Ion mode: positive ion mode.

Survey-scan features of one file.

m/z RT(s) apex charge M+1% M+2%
131.974 340 4.1e0 - - -
437.163 340 1.0e1 - - -
143.953 340 9.1e0 - - -
117.968 340 5.1e0 - - -
285.179 341 2.3e1 - - -
515.258 341 7.4e0 - - -
111.524 341 6.1e0 - - -
139.986 342 1.2e1 - - -
112.018 345 2.9e1 - - -
680.217 345 1.2e1 - - -
130.013 345 1.0e1 - - -
430.003 345 7.1e0 - - -
461.206 345 7.1e0 - - -
331.087 346 3.2e1 - - -
111.986 346 2.1e1 - - -
413.038 346 1.5e1 - - -
309.211 346 6.1e0 - - -
426.202 347 1.2e1 - - -
111.518 347 6.1e0 - - -
171.991 347 1.4e1 - - -
666.231 347 1.0e1 - - -
156.957 348 9.1e0 - - -
100.507 349 1.3e1 - - -
112.518 349 4.1e0 - - -
219.099 350 3.1e1 - - -
313.898 350 3.0e0 - - -
149.952 350 8.1e0 - - -
159.965 351 1.5e1 - - -
171.995 351 1.6e1 - - -
156.971 352 9.9e0 - - -
102.020 352 6.1e0 - - -
237.963 353 4.1e1 - - -
329.987 353 2.8e1 - - -
1294.247 353 8.1e0 - - -
775.188 354 8.1e0 - - -
121.029 354 2.2e1 - - -
439.185 354 1.2e1 - - -
789.342 354 6.1e0 - - -
515.256 355 2.4e1 - - -
110.020 356 1.9e1 - - -
